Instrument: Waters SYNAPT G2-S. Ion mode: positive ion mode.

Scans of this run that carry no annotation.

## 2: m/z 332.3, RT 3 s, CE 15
data:
  91.1: 23
  123.0: 9
  138.9: 8
  159.0: 6
  196.0: 7
  209.1: 6
  219.0: 6
  240.3: 55
  241.3: 7
  332.3: 100

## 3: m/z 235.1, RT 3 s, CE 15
data:
  58.0: 73
  66.9: 70
  72.1: 91
  88.5: 65
  124.1: 56
  136.1: 59
  148.6: 73
  179.0: 59
  184.4: 100
  202.6: 70

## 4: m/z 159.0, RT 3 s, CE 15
data:
  81.1: 37
  87.0: 36
  123.0: 58
  146.0: 100
  151.4: 38

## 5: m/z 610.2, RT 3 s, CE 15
data:
  221.1: 49
  267.0: 50
  281.0: 46
  327.0: 13
  355.1: 100
  356.1: 29
  357.0: 11
  401.0: 19
  530.1: 30
  610.2: 12

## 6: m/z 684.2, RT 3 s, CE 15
data:
  207.0: 27
  221.1: 50
  267.0: 35
  281.0: 20
  341.0: 100
  342.0: 37
  355.1: 42
  429.1: 67
  430.1: 23
  431.1: 27

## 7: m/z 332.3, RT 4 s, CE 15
data:
  91.1: 14
  91.1: 4
  92.1: 3
  138.9: 11
  191.0: 4
  201.0: 3
  209.0: 4
  240.3: 71
  241.3: 5
  332.3: 100

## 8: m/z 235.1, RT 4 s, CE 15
data:
  79.0: 100
  107.8: 97
  121.7: 54
  140.1: 76
  141.0: 49
  196.7: 43
  207.1: 41
  207.4: 76
  235.1: 86

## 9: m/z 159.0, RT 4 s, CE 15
data:
  97.0: 83
  103.0: 71
  115.0: 100
  117.0: 56
  127.0: 63
  131.0: 59
  141.0: 71
  143.1: 85
  159.0: 71

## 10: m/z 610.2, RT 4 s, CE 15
data:
  147.1: 22
  221.1: 57
  267.0: 100
  268.0: 18
  281.0: 15
  281.0: 28
  355.1: 89
  356.1: 24
  357.1: 22
  401.0: 24

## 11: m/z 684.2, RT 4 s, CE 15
data:
  147.1: 32
  207.0: 33
  267.0: 41
  281.0: 26
  341.0: 100
  342.0: 31
  355.1: 38
  401.0: 27
  429.1: 49
  684.2: 29

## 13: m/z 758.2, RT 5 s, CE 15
data:
  147.1: 25
  207.0: 23
  221.1: 42
  281.0: 100
  282.0: 30
  341.0: 45
  355.1: 22
  415.0: 27
  429.1: 26
  758.2: 32

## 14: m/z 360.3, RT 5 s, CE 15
data:
  91.1: 55
  191.6: 11
  198.2: 14
  260.1: 14
  268.3: 100
  269.3: 20
  304.3: 34
  347.3: 11
  360.3: 61
  360.4: 74

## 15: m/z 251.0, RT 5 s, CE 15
data:
  78.7: 26
  83.0: 33
  105.5: 34
  113.0: 94
  139.0: 100
  143.6: 55
  143.8: 26
  152.1: 62
  245.3: 34

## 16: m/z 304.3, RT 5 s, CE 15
data:
  59.1: 19
  81.0: 35
  91.1: 23
  119.3: 61
  159.0: 15
  212.2: 91
  213.2: 21
  250.9: 19
  272.8: 18
  304.3: 100

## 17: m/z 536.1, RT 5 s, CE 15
data:
  147.1: 28
  221.1: 18
  265.0: 12
  281.0: 100
  282.0: 42
  283.0: 10
  283.0: 12
  327.0: 52
  415.0: 9
  505.1: 9

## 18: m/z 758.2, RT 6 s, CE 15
data:
  147.1: 37
  207.0: 17
  221.1: 37
  281.0: 100
  282.0: 20
  283.0: 15
  327.0: 22
  341.0: 48
  415.0: 17
  503.1: 24

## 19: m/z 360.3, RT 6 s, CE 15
data:
  73.0: 11
  91.1: 16
  91.1: 16
  135.0: 6
  206.9: 7
  268.3: 42
  269.3: 8
  320.4: 11
  343.2: 7
  360.4: 100

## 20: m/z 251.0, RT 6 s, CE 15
data:
  161.1: 96
  164.1: 96
  198.1: 83
  199.3: 100
  235.2: 91

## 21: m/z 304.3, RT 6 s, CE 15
data:
  79.0: 4
  91.1: 37
  92.1: 9
  116.5: 8
  177.0: 8
  212.2: 53
  213.2: 6
  231.7: 7
  291.0: 5
  304.3: 100

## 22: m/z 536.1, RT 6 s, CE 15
data:
  114.9: 8
  147.1: 26
  149.0: 7
  221.1: 14
  223.1: 8
  265.0: 16
  281.0: 100
  282.0: 30
  283.0: 13
  327.0: 13

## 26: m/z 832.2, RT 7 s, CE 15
data:
  147.1: 24
  207.0: 19
  221.1: 41
  272.9: 15
  281.0: 49
  341.0: 24
  355.1: 100
  356.1: 29
  357.1: 19
  832.2: 29

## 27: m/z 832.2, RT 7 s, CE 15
data:
  73.0: 17
  207.0: 20
  221.1: 37
  222.1: 18
  281.0: 52
  341.0: 13
  355.1: 100
  356.1: 34
  415.0: 22
  832.2: 28

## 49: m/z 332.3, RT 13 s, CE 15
data:
  64.1: 5
  75.6: 5
  91.1: 29
  101.3: 6
  119.1: 6
  240.3: 32
  240.3: 27
  241.3: 5
  261.1: 5
  332.3: 100

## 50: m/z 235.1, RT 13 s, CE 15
data:
  89.6: 43
  138.9: 41
  142.3: 46
  146.7: 52
  177.0: 100
  180.4: 57
  192.1: 69
  221.1: 43
  221.4: 91
  227.9: 57

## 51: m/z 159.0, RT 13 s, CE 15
data:
  58.1: 50
  79.0: 100
  87.0: 59
  98.0: 94
  112.0: 59
  115.1: 55
  115.6: 66
  116.0: 64
  120.9: 66
  135.4: 39

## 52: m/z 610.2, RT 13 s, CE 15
data:
  73.0: 12
  147.1: 14
  221.1: 42
  267.0: 61
  268.0: 15
  281.0: 42
  355.1: 100
  356.1: 29
  357.1: 9
  610.2: 12

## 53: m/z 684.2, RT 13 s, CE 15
data:
  207.0: 33
  221.1: 27
  267.0: 22
  341.0: 100
  342.0: 34
  355.1: 21
  356.1: 18
  429.1: 53
  430.1: 32
  684.2: 28

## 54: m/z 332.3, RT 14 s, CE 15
data:
  91.1: 24
  123.0: 2
  138.9: 4
  191.0: 3
  201.0: 2
  219.0: 2
  240.3: 42
  241.3: 2
  241.3: 3
  332.3: 100

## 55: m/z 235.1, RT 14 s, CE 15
data:
  79.0: 27
  138.9: 80
  161.1: 25
  235.1: 100

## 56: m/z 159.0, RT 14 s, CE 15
data:
  77.0: 100
  86.8: 57
  117.0: 57
  118.0: 79
  159.0: 55

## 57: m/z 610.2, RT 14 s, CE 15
data:
  147.1: 13
  221.1: 34
  267.0: 51
  281.0: 26
  327.0: 14
  355.1: 100
  356.1: 37
  357.1: 18
  401.0: 13
  610.2: 14

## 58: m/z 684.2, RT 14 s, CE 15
data:
  207.0: 49
  221.1: 39
  267.0: 28
  281.0: 26
  341.0: 100
  355.1: 45
  429.1: 57
  430.1: 25
  431.1: 28
  684.2: 25

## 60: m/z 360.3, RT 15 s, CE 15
data:
  85.4: 19
  91.1: 33
  102.2: 11
  128.2: 13
  195.8: 14
  204.0: 12
  237.6: 13
  268.3: 45
  269.3: 15
  360.3: 100

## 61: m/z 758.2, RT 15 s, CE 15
data:
  147.1: 11
  207.0: 17
  221.1: 26
  281.0: 100
  282.0: 16
  327.0: 12
  341.0: 35
  415.0: 11
  503.1: 16
  758.2: 15

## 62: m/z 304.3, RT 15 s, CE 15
data:
  91.1: 72
  138.9: 42
  144.5: 30
  154.6: 23
  212.2: 41
  213.2: 37
  223.6: 23
  227.0: 22
  304.3: 100
  304.3: 55

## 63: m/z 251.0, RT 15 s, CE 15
data:
  79.0: 62
  130.9: 85
  138.9: 58
  167.5: 69
  195.1: 73
  195.5: 73
  213.6: 58
  223.1: 85
  232.6: 100
  234.1: 62

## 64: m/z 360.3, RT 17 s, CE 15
data:
  65.0: 3
  91.1: 18
  92.1: 14
  139.1: 5
  268.3: 20
  268.3: 31
  269.3: 6
  270.3: 7
  279.1: 6
  360.4: 100

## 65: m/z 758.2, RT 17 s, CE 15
data:
  147.1: 26
  221.1: 15
  281.0: 100
  282.0: 20
  283.0: 16
  341.0: 52
  342.0: 21
  355.1: 24
  415.0: 22
  503.1: 15

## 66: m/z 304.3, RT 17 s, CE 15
data:
  91.1: 64
  112.9: 8
  127.0: 9
  139.9: 10
  179.0: 6
  192.0: 12
  212.2: 100
  222.9: 13
  265.0: 9
  304.3: 98

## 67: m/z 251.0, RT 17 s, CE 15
data:
  138.9: 47
  161.0: 100
  195.0: 50

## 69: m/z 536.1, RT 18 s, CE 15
data:
  147.1: 22
  170.7: 11
  207.0: 12
  265.0: 11
  281.0: 100
  282.0: 29
  327.0: 19
  328.0: 15
  415.0: 12
  416.0: 14

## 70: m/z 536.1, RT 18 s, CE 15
data:
  147.1: 32
  207.0: 12
  221.1: 12
  265.0: 15
  281.0: 100
  282.0: 30
  283.0: 17
  327.0: 15
  327.0: 13
  415.0: 13

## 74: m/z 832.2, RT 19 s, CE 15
data:
  147.1: 23
  207.0: 19
  221.1: 43
  267.0: 28
  267.0: 29
  281.0: 51
  341.0: 33
  355.1: 100
  356.1: 44
  357.1: 31

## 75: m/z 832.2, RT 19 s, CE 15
data:
  221.1: 54
  267.0: 47
  281.0: 100
  282.0: 39
  355.1: 86
  355.1: 93
  356.1: 46
  357.1: 36
  429.1: 25
  832.2: 33

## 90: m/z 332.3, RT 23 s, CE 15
data:
  73.7: 9
  91.1: 38
  137.2: 6
  138.9: 8
  232.5: 6
  240.3: 76
  241.3: 9
  261.1: 6
  278.8: 6
  332.3: 100

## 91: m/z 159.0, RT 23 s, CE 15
data:
  81.5: 45
  83.4: 29
  87.0: 25
  88.7: 100
  98.0: 47
  117.0: 71
  117.0: 24
  123.3: 27
  143.8: 41

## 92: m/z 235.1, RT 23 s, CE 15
data:
  50.6: 54
  108.8: 64
  123.0: 57
  163.1: 54
  165.1: 79
  193.0: 100
  195.7: 75
  235.1: 50

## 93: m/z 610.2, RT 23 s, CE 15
data:
  147.1: 21
  221.1: 48
  267.0: 82
  268.0: 22
  281.0: 57
  355.1: 100
  356.1: 22
  356.1: 19
  401.0: 19
  610.2: 16

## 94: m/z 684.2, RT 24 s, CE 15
data:
  207.0: 24
  221.1: 24
  267.0: 22
  281.0: 28
  341.0: 100
  342.0: 35
  355.1: 21
  429.1: 29
  430.1: 19
  684.2: 27

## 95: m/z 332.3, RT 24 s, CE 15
data:
  91.1: 28
  92.1: 7
  138.9: 11
  159.0: 4
  165.0: 4
  201.0: 5
  219.0: 6
  240.3: 64
  241.3: 15
  332.3: 100

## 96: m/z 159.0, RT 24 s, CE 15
data:
  67.1: 93
  87.0: 100
  97.0: 55
  116.0: 61
  119.0: 48
  129.0: 61
  159.0: 77

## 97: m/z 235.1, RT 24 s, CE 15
data:
  72.7: 55
  122.8: 46
  134.1: 49
  135.9: 83
  138.9: 100
  155.1: 78
  157.0: 41
  213.7: 71
  220.2: 37
  235.1: 93

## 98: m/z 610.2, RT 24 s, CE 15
data:
  147.1: 27
  221.1: 49
  251.0: 17
  267.0: 78
  281.0: 36
  282.0: 15
  355.1: 100
  356.1: 48
  357.1: 14
  610.2: 22

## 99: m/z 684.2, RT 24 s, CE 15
data:
  147.1: 16
  207.0: 28
  221.1: 29
  267.0: 30
  341.0: 100
  355.1: 34
  429.1: 40
  430.1: 24
  431.1: 17
  684.2: 24

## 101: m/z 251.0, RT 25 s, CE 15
data:
  80.0: 61
  84.5: 64
  109.2: 76
  115.8: 69
  140.2: 73
  149.4: 60
  152.6: 67
  186.5: 65
  208.2: 100
  217.7: 61

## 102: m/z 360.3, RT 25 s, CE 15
data:
  84.7: 8
  91.1: 13
  92.1: 5
  109.8: 5
  120.2: 7
  200.8: 8
  268.3: 33
  269.3: 10
  269.8: 6
  360.4: 100

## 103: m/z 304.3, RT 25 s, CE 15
data:
  91.1: 75
  109.2: 18
  119.1: 52
  197.0: 18
  212.2: 31
  213.2: 14
  214.2: 19
  280.6: 27
  298.7: 24
  304.3: 100

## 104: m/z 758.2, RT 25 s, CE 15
data:
  147.1: 25
  207.0: 42
  221.1: 39
  281.0: 100
  282.0: 31
  283.0: 17
  341.0: 68
  355.1: 34
  429.1: 26
  758.2: 20

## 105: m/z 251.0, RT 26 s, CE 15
data:
  50.3: 44
  72.2: 47
  115.0: 64
  178.0: 100
  196.0: 58
  207.1: 81
  221.1: 53

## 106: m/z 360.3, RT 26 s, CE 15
data:
  91.1: 3
  91.1: 7
  139.3: 3
  182.7: 3
  239.4: 3
  268.3: 29
  269.3: 13
  278.0: 4
  291.2: 3
  360.3: 100

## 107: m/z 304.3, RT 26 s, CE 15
data:
  81.1: 15
  91.1: 12
  157.0: 11
  165.0: 15
  212.2: 76
  229.8: 11
  249.1: 9
  262.2: 12
  304.3: 100
  304.7: 9

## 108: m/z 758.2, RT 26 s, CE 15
data:
  147.1: 33
  207.0: 31
  221.1: 31
  281.0: 100
  282.0: 20
  283.0: 38
  327.0: 21
  341.0: 52
  355.1: 38
  429.1: 29

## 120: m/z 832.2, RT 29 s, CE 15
data:
  221.1: 47
  267.0: 30
  281.0: 100
  341.0: 27
  355.1: 97
  356.1: 56
  455.0: 19
  800.1: 16
  806.4: 19
  832.2: 47

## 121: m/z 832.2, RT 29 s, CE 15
data:
  73.0: 14
  221.1: 50
  267.0: 31
  281.0: 56
  341.0: 32
  355.1: 100
  356.1: 27
  356.1: 14
  357.1: 21
  832.2: 23

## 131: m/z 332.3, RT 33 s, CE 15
data:
  81.1: 6
  83.5: 6
  91.1: 20
  91.1: 12
  138.9: 11
  240.3: 53
  241.3: 14
  261.1: 5
  332.3: 100
  332.3: 27

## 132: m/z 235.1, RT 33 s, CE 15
data:
  56.5: 76
  77.2: 45
  83.2: 45
  104.9: 100
  123.0: 43
  139.9: 61
  157.0: 53
  194.0: 45
  202.4: 59
  217.0: 55

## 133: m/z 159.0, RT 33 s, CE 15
data:
  65.0: 100
  73.0: 61
  87.0: 76
  95.5: 64
  105.0: 40
  115.2: 86
  117.0: 69
  117.1: 31
  129.0: 39
  159.0: 33

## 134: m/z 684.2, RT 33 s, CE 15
data:
  207.0: 29
  221.1: 40
  267.0: 27
  341.0: 100
  342.0: 38
  343.0: 26
  355.1: 43
  356.1: 26
  429.1: 42
  429.1: 31

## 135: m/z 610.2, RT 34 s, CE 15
data:
  147.1: 24
  221.1: 41
  267.0: 56
  267.0: 29
  281.0: 58
  327.0: 17
  355.1: 100
  356.1: 63
  357.1: 26
  401.0: 30

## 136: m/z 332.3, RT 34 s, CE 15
data:
  91.1: 36
  117.0: 4
  123.0: 4
  138.9: 10
  219.0: 4
  240.3: 64
  241.3: 10
  261.1: 4
  309.7: 8
  332.3: 100

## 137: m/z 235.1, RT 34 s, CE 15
data:
  73.0: 100
  97.1: 50
  132.1: 83
  138.9: 50
  138.9: 55
  151.0: 66
  152.1: 80
  235.1: 53

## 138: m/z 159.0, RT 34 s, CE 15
data:
  87.0: 55
  101.0: 93
  141.0: 100

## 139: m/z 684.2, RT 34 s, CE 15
data:
  73.0: 22
  207.0: 35
  221.1: 42
  267.0: 26
  341.0: 100
  342.0: 39
  355.1: 30
  429.1: 55
  430.1: 19
  684.2: 15

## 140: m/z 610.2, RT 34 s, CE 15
data:
  147.1: 16
  221.1: 14
  251.0: 13
  267.0: 34
  281.0: 39
  283.0: 12
  355.1: 100
  356.1: 40
  357.1: 14
  610.2: 14

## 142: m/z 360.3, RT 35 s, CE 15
data:
  55.4: 15
  67.3: 19
  91.1: 39
  111.9: 26
  128.0: 17
  163.4: 16
  198.1: 18
  268.3: 53
  314.9: 34
  360.3: 100

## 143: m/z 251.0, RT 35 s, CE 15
data:
  69.3: 76
  72.1: 48
  74.6: 52
  114.1: 100
  117.0: 76
  140.1: 83
  178.8: 52
  196.2: 100
  229.2: 81
  239.3: 71

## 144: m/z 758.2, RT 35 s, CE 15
data:
  73.0: 9
  147.1: 18
  221.1: 23
  267.0: 9
  281.0: 100
  282.0: 18
  327.0: 14
  341.0: 32
  355.1: 11
  758.2: 11

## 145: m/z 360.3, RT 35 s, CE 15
data:
  91.1: 22
  169.5: 15
  211.9: 8
  238.3: 13
  268.3: 55
  269.2: 23
  283.0: 16
  288.0: 8
  344.0: 15
  360.3: 100

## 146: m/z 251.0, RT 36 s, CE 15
data:
  114.9: 53
  119.1: 68
  121.1: 100
  123.0: 47
  138.9: 65
  181.0: 68
  191.0: 59
  208.7: 56
  237.1: 53
  238.1: 85

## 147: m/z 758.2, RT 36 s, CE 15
data:
  147.1: 13
  207.0: 14
  281.0: 100
  282.0: 19
  283.0: 10
  341.0: 44
  342.0: 11
  415.0: 23
  758.2: 11
  758.2: 10

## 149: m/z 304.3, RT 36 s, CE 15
data:
  71.2: 41
  78.8: 65
  91.1: 62
  131.4: 50
  154.5: 48
  158.9: 43
  274.3: 36
  293.8: 35
  298.3: 55
  304.3: 100

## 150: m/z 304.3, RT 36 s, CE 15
data:
  91.1: 90
  104.4: 17
  136.4: 17
  138.9: 15
  142.0: 15
  154.7: 22
  258.1: 27
  302.0: 15
  304.3: 100
  304.5: 25

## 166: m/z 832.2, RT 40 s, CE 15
data:
  147.1: 23
  221.1: 39
  267.0: 43
  281.0: 81
  282.0: 24
  355.1: 100
  356.1: 26
  357.1: 27
  429.1: 23
  832.2: 28

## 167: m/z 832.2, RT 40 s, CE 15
data:
  221.1: 19
  267.0: 17
  281.0: 33
  282.0: 22
  355.1: 100
  356.1: 26
  357.1: 12
  429.1: 13
  503.1: 16
  832.2: 20

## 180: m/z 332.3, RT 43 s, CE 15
data:
  91.1: 14
  123.0: 3
  127.8: 4
  138.9: 5
  140.5: 4
  176.3: 4
  210.5: 4
  240.3: 47
  241.3: 8
  332.3: 100

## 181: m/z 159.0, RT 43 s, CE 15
data:
  63.0: 31
  67.3: 33
  86.2: 30
  101.0: 78
  107.0: 58
  113.0: 58
  117.0: 50
  131.0: 46
  139.0: 100
  146.0: 42

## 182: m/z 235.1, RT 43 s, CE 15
data:
  88.0: 34
  124.0: 30
  139.0: 31
  157.0: 100
  175.0: 31
  197.0: 59
  211.5: 31
  235.1: 61

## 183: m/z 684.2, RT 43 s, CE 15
data:
  147.1: 19
  207.0: 23
  221.1: 45
  267.0: 37
  341.0: 100
  342.0: 24
  355.1: 43
  429.1: 42
  430.1: 19
  684.2: 35

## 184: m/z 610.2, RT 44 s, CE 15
data:
  221.1: 32
  267.0: 37
  281.0: 17
  281.0: 16
  282.0: 25
  355.1: 100
  356.1: 24
  357.1: 31
  401.0: 12
  513.5: 12

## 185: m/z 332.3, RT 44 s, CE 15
data:
  91.1: 13
  91.1: 12
  139.0: 7
  159.0: 7
  219.0: 4
  240.3: 37
  240.3: 9
  241.3: 6
  265.6: 3
  332.3: 100

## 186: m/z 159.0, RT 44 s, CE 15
data:
  70.7: 100
  113.0: 57
  129.0: 90
  151.8: 90
  159.0: 69

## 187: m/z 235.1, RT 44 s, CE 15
data:
  111.1: 33
  117.5: 64
  130.0: 40
  131.1: 27
  159.4: 100
  169.0: 36
  217.0: 51

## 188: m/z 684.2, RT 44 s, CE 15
data:
  207.0: 20
  221.1: 21
  267.0: 24
  281.0: 24
  341.0: 100
  343.0: 24
  355.1: 32
  429.1: 54
  430.1: 30
  684.2: 26

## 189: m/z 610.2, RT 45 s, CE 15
data:
  147.1: 19
  221.1: 27
  267.0: 55
  269.0: 17
  281.0: 19
  283.0: 13
  355.1: 100
  356.1: 17
  357.1: 12
  401.0: 15

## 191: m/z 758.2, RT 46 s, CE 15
data:
  147.1: 26
  207.0: 34
  221.1: 28
  281.0: 100
  282.0: 34
  283.0: 24
  341.0: 34
  342.0: 15
  355.1: 19
  758.2: 25

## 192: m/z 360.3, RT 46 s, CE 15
data:
  91.1: 23
  166.0: 12
  242.8: 21
  261.3: 14
  268.3: 48
  269.3: 14
  287.0: 10
  339.4: 11
  346.4: 22
  360.4: 100

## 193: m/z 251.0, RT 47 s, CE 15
data:
  98.4: 17
  125.6: 29
  126.1: 20
  131.0: 41
  138.9: 18
  141.8: 21
  193.0: 50
  229.9: 26
  230.1: 24
  242.0: 100

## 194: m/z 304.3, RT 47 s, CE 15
data:
  91.1: 50
  92.1: 18
  140.5: 25
  158.8: 22
  166.8: 18
  212.2: 100
  213.2: 18
  246.3: 24
  304.3: 72
  304.3: 90

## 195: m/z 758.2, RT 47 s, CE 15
data:
  147.1: 19
  207.0: 14
  221.1: 29
  281.0: 100
  283.0: 18
  341.0: 33
  342.0: 14
  355.1: 15
  415.0: 15
  758.2: 21

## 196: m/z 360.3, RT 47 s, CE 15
data:
  91.1: 33
  102.1: 13
  134.1: 9
  136.1: 11
  217.1: 10
  236.9: 10
  268.3: 39
  269.3: 15
  313.5: 12
  360.3: 100
